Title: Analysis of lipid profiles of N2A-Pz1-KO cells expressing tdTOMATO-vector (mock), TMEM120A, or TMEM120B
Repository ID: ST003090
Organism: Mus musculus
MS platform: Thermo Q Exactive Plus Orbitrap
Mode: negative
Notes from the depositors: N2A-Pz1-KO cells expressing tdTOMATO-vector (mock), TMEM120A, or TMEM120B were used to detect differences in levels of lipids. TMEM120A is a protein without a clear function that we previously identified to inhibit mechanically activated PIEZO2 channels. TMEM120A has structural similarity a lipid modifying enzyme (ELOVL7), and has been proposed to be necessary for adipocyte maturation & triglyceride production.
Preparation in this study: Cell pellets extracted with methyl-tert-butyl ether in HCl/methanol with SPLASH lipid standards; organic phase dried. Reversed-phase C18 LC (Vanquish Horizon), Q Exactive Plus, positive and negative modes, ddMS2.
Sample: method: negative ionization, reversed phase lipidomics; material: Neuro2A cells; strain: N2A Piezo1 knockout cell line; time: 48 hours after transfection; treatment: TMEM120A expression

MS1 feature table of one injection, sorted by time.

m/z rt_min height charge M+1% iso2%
367.0296 22.29 7.1e4 - - -
610.9606 22.29 7.0e4 - - -
838.5643 22.29 5.3e4 - - -
730.0503 22.29 4.1e4 - - -
260.0751 22.29 1.1e5 - - -
810.5289 22.29 1.1e5 1 42 -
342.0780 22.29 5.9e4 - - -
366.0345 22.29 5.0e4 - - -
791.0259 22.29 4.0e4 - - -
814.5629 22.35 4.9e4 1 45 -
786.5317 22.35 4.7e4 - - -
219.0275 22.35 7.3e4 - - -
834.5310 22.35 6.0e4 - - -
218.0312 22.36 8.9e4 - - -
816.5784 22.36 7.3e4 1 49 -
836.5495 22.36 5.6e4 1 54 -
760.5164 22.37 8.6e4 1 45 -
484.2707 22.37 6.6e4 2 46 -
471.2628 22.38 8.9e4 2 63 -
217.0347 22.38 4.6e4 - - -
483.7644 22.39 4.3e4 - - -
842.5959 22.39 4.0e4 - - -
470.2547 22.40 1.0e5 2 51 -
482.2547 22.41 1.2e5 2 49 -
483.2630 22.41 6.9e4 - - -
818.3105 22.43 7.9e4 1 39 8
218.9991 22.48 4.4e4 - - -
478.9863 22.49 4.6e4 - - -
202.9876 22.59 1.7e5 - - -
523.0207 22.59 4.6e4 1 22 -
202.9875 22.62 1.9e5 - - -
359.0147 22.65 1.9e5 1 14 -
232.0140 22.65 7.0e4 - - -
236.9713 22.66 1.2e5 1 9 -
245.9837 22.66 5.5e4 - - -
441.0178 22.68 5.7e4 1 20 20
235.9737 22.69 1.3e5 - - -
258.9871 22.70 4.2e4 - - -
219.0072 22.72 1.7e5 - - -
201.9576 22.72 7.6e4 - - -
696.9891 22.73 3.9e4 - - -
218.9990 22.75 9.7e4 - - -
202.9875 22.76 2.3e5 - - -
217.1046 22.76 3.9e4 - - -
235.9737 22.77 1.5e5 1 8 -
532.9813 22.77 5.0e4 - - -
614.9851 22.77 4.7e4 - - -
245.9836 22.79 6.9e4 - - -
227.0132 22.81 1.3e5 - - -
221.0247 22.91 1.0e5 - - -
218.9721 22.98 5.9e4 - - -
240.9697 22.99 1.4e5 - - -
221.0247 22.99 1.2e5 - - -
203.0232 23.02 1.6e5 - - -
218.9722 23.15 6.5e4 - - -
296.9503 23.18 3.9e4 - - -
254.9391 23.26 4.5e4 - - -
218.9722 23.30 7.1e4 - - -
226.0169 23.31 1.0e5 - - -
203.0232 23.37 1.5e5 - - -
294.9539 23.38 4.4e4 - - -
203.0232 23.42 1.4e5 - - -
254.9391 23.44 5.7e4 - - -
226.0169 23.45 1.0e5 - - -
263.9938 23.45 6.1e4 - - -
203.0232 23.50 1.4e5 - - -
226.0169 23.50 1.0e5 - - -
240.9834 23.50 7.4e4 - - -
218.9990 23.59 6.7e4 - - -
239.9701 23.64 6.5e4 - - -
203.0232 23.66 1.4e5 - - -
218.9722 23.77 7.1e4 - - -
203.0232 23.82 1.3e5 - - -
203.0231 23.85 1.6e5 - - -
203.0232 23.91 1.4e5 - - -
